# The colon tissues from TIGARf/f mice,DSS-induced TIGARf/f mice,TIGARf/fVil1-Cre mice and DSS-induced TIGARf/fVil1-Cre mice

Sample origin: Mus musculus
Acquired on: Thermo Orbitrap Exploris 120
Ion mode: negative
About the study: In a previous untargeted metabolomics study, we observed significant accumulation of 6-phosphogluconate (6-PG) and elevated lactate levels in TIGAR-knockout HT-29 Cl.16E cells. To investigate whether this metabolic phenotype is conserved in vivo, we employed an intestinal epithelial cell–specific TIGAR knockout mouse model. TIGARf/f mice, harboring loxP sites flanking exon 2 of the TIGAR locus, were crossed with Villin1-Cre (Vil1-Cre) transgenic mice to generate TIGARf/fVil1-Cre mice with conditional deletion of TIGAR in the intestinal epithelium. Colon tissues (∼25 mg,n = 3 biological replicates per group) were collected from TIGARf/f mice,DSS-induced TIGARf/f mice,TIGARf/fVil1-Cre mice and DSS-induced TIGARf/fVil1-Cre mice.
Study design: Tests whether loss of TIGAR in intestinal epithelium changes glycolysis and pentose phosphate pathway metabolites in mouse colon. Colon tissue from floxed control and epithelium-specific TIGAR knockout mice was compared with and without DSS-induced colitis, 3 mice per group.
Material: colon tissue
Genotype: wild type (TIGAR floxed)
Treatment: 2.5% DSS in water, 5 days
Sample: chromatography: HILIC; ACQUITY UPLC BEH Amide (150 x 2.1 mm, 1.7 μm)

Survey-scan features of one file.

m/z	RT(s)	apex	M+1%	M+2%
396.9825	324	1.4e5	-	-
203.0231	324	1.9e5	-	-
232.9754	324	1.5e5	-	-
116.9725	324	2.2e5	-	-
302.0552	325	5.9e5	10	4
218.9583	325	1.9e5	-	-
98.0248	325	7.6e5	-	-
87.0200	325	4.5e5	-	-
143.9915	326	6.0e5	-	-
112.9856	326	1.1e6	-	-
284.0624	326	1.8e5	10	-
119.9470	326	1.8e5	-	-
165.0339	326	8.4e5	4	-
221.0666	326	2.9e5	10	-
257.0434	326	2.5e5	9	30
113.0244	326	1.7e5	-	-
186.0020	327	3.7e5	-	-
183.0275	327	4.7e5	7	-
111.0200	327	2.7e5	-	-
83.0251	327	2.1e5	-	-
531.3510	328	2.9e5	28	-
112.9856	328	1.0e6	-	-
87.0200	328	4.4e5	-	-
154.0371	329	2.3e5	-	-
160.0615	329	1.7e5	-	-
129.0306	329	2.3e5	-	-
86.0247	329	1.7e5	-	-
214.0081	329	1.8e5	-	-
98.0248	330	3.9e5	-	-
144.0302	330	3.6e5	5	-
229.0078	330	2.2e5	-	-
126.0196	331	4.3e5	5	-
299.0733	332	1.3e5	-	-
138.0422	332	4.8e5	5	-
251.0708	332	3.0e5	10	-
139.0262	332	1.6e5	-	-
181.0479	332	9.1e5	6	-
141.0208	333	1.4e5	-	-
140.0353	333	9.3e5	-	-
305.0231	333	3.3e5	-	-
172.9579	333	1.9e5	-	-
112.9857	333	8.7e5	-	-
392.0805	333	4.1e5	13	-
154.9474	333	1.8e5	-	-
83.0251	334	2.4e5	-	-
757.5194	334	2.2e5	33	-
130.0510	334	1.5e5	-	-
154.0510	334	6.9e5	-	-
244.0826	334	3.4e5	-	-
82.0298	334	3.3e5	-	-
234.0983	334	2.6e5	-	-
498.3547	334	2.4e5	30	-
204.0778	334	2.2e5	-	-
116.0353	334	1.8e5	-	-
470.3233	334	1.2e5	-	-
221.0308	334	8.9e5	-	-
119.0170	334	6.0e5	-	-
223.0201	334	5.1e5	7	-
263.0972	334	4.8e5	-	-
754.5449	334	3.5e5	39	-
126.0561	334	3.2e5	-	-
233.0866	334	2.7e5	-	-
216.0877	334	2.3e5	-	-
179.0561	334	1.8e5	-	-
113.0244	334	1.7e5	-	-
249.1497	334	1.7e5	18	-
402.9996	334	1.5e5	-	-
96.0455	334	1.5e5	-	-
119.0349	334	1.3e5	-	-
188.0564	334	1.2e5	-	-
320.9971	335	8.2e5	9	4
418.9737	335	5.3e5	16	13
495.3801	335	2.8e5	34	-
467.3487	335	2.0e5	-	-
439.3175	335	1.5e5	-	-
120.0316	335	3.7e5	-	-
412.9567	335	2.4e5	-	-
89.0244	336	1.1e6	-	-
152.9958	336	4.6e5	-	-
510.9340	336	3.6e5	-	-
132.9464	336	2.5e5	-	-
827.8590	336	1.8e5	-	-
633.9042	336	1.5e5	-	-
608.9111	336	1.4e5	-	-
818.7845	336	1.3e5	-	-
686.8109	336	5.0e5	-	-
506.8880	336	3.9e5	-	-
408.9110	336	3.8e5	-	-
588.8343	336	3.6e5	-	-
314.9800	336	3.1e5	-	-
328.9005	336	2.3e5	-	-
335.9297	336	2.2e5	-	-
730.8366	336	2.0e5	-	-
438.9041	336	1.8e5	-	-
622.8311	336	1.5e5	-	-
144.9733	336	1.4e5	-	-
536.8816	336	1.3e5	-	-
524.8543	336	1.3e5	-	-
142.9753	336	1.1e6	-	-
338.9285	336	8.2e5	-	-
